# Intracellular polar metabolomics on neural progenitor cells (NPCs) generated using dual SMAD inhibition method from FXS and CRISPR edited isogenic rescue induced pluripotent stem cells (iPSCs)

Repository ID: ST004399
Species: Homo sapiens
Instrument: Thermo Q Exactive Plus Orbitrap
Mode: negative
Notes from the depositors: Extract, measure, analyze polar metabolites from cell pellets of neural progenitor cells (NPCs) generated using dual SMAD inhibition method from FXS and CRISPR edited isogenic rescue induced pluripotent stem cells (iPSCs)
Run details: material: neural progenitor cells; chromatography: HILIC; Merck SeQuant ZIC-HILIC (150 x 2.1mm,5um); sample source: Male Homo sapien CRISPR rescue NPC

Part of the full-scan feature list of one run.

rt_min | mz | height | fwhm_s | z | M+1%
5.76 | 237.205 | 1.5e5 | 7 | - | -
5.76 | 163.049 | 1.0e5 | 26 | - | -
5.76 | 149.071 | 9.7e4 | 7 | - | -
5.76 | 132.041 | 9.3e4 | 6 | - | -
5.76 | 425.172 | 9.0e4 | 9 | - | -
5.78 | 124.050 | 8.8e5 | 17 | - | -
5.78 | 108.019 | 8.0e5 | 6 | - | -
5.78 | 149.046 | 7.6e5 | 6 | - | -
5.78 | 99.019 | 6.9e5 | 10 | - | -
5.78 | 172.062 | 6.2e5 | 13 | - | -
5.78 | 110.035 | 6.2e5 | 23 | - | -
5.78 | 177.077 | 5.9e5 | 11 | - | -
5.78 | 202.073 | 5.6e5 | 6 | - | -
5.78 | 86.023 | 5.5e5 | 28 | - | -
5.78 | 429.118 | 5.4e5 | 11 | 1 | 18
5.78 | 146.035 | 4.6e5 | 24 | - | -
5.78 | 138.066 | 4.6e5 | 10 | - | -
5.78 | 94.003 | 4.6e5 | 6 | - | -
5.78 | 213.089 | 4.2e5 | 24 | - | -
5.78 | 164.045 | 3.5e5 | 11 | - | -
5.78 | 108.055 | 3.5e5 | 24 | - | -
5.78 | 123.019 | 3.5e5 | 6 | - | -
5.78 | 152.045 | 3.3e5 | 6 | - | -
5.78 | 161.082 | 3.2e5 | 23 | - | -
5.78 | 134.071 | 3.2e5 | 6 | - | -
5.78 | 111.055 | 3.1e5 | 24 | - | -
5.78 | 162.077 | 3.0e5 | 24 | - | -
5.78 | 120.019 | 2.9e5 | 11 | - | -
5.78 | 138.030 | 2.9e5 | 13 | - | -
5.78 | 166.061 | 2.8e5 | 6 | - | -
5.78 | 165.077 | 2.4e5 | 28 | - | -
5.78 | 134.041 | 2.3e5 | 18 | - | -
5.78 | 169.051 | 2.3e5 | 16 | - | -
5.78 | 132.019 | 2.2e5 | 4 | - | -
5.78 | 255.100 | 2.0e5 | 4 | - | -
5.78 | 230.104 | 2.0e5 | 3 | - | -
5.78 | 204.088 | 2.0e5 | 31 | - | -
5.78 | 199.073 | 1.8e5 | 28 | - | -
5.78 | 98.035 | 1.7e5 | 11 | - | -
5.78 | 137.071 | 1.7e5 | 33 | - | -
5.78 | 177.041 | 1.7e5 | 10 | - | -
5.78 | 182.046 | 1.5e5 | 7 | - | -
5.78 | 125.071 | 1.3e5 | 6 | - | -
5.78 | 153.066 | 1.2e5 | 21 | - | -
5.78 | 257.115 | 1.2e5 | 3 | - | -
5.78 | 170.046 | 1.2e5 | 20 | - | -
5.78 | 162.030 | 1.1e5 | 7 | - | -
5.78 | 132.029 | 1.0e5 | 6 | - | -
5.78 | 232.084 | 9.7e4 | 9 | - | -
5.78 | 264.100 | 9.3e4 | 3 | - | -
5.78 | 266.116 | 9.1e4 | 3 | - | -
5.78 | 136.998 | 8.3e4 | 7 | - | -
5.81 | 579.208 | 2.7e5 | 27 | - | -
5.81 | 94.976 | 1.6e5 | 6 | - | -
5.81 | 117.054 | 8.9e4 | 20 | - | -
5.81 | 315.069 | 1.3e5 | 10 | - | -
5.81 | 419.043 | 1.0e5 | 10 | - | -
5.83 | 203.082 | 3.9e5 | 16 | - | -
5.83 | 302.001 | 2.9e5 | 9 | - | -
5.83 | 504.189 | 2.2e5 | 17 | - | -
5.86 | 144.029 | 8.0e5 | 14 | - | -
5.86 | 120.065 | 6.7e5 | 53 | - | -
5.86 | 126.018 | 5.7e5 | 16 | - | -
5.86 | 134.041 | 2.3e5 | 13 | - | -
5.86 | 165.055 | 9.5e4 | 7 | - | -
5.86 | 156.066 | 9.4e4 | 9 | - | -
5.86 | 133.997 | 9.3e4 | 44 | - | -
5.86 | 183.077 | 9.1e4 | 10 | - | -
5.86 | 179.082 | 9.0e4 | 16 | - | -
5.88 | 85.028 | 8.3e5 | 47 | - | -
5.88 | 87.007 | 7.8e5 | 70 | - | -
5.88 | 80.964 | 7.2e5 | 24 | - | -
5.88 | 187.072 | 4.4e5 | 14 | - | -
5.88 | 567.012 | 3.0e5 | 8 | 1 | 31
5.88 | 134.051 | 2.2e5 | 11 | - | -
5.88 | 176.001 | 1.3e5 | 11 | - | -
5.88 | 322.009 | 9.6e4 | 9 | - | -
5.90 | 84.044 | 2.9e5 | 17 | - | -
5.90 | 178.061 | 1.4e5 | 16 | - | -
5.90 | 174.022 | 1.4e5 | 30 | - | -
5.90 | 162.030 | 1.2e5 | 16 | - | -
5.90 | 162.041 | 1.0e5 | 19 | - | -
5.90 | 139.003 | 9.4e4 | 27 | - | -
5.93 | 320.011 | 4.8e5 | 14 | 1 | 9
5.93 | 104.034 | 2.5e5 | 17 | - | -
5.93 | 180.033 | 1.6e5 | 13 | - | -
5.93 | 148.014 | 1.5e5 | 33 | - | -
5.93 | 338.073 | 1.4e5 | 16 | 1 | 10
5.93 | 406.127 | 1.3e5 | 11 | - | -
5.93 | 379.978 | 1.0e5 | 17 | - | -
5.95 | 133.051 | 9.0e5 | 9 | 1 | 12
5.95 | 74.023 | 8.9e5 | 21 | - | -
5.95 | 124.990 | 5.7e5 | 14 | - | -
5.95 | 70.028 | 1.4e5 | 20 | - | -
5.95 | 182.046 | 1.1e5 | 14 | - | -
5.95 | 117.045 | 1.1e5 | 14 | - | -
5.95 | 282.111 | 9.1e4 | 7 | - | -
5.95 | 212.057 | 8.9e4 | 14 | - | -
5.97 | 89.013 | 1.7e5 | 20 | - | -
5.97 | 93.044 | 1.7e5 | 19 | - | -
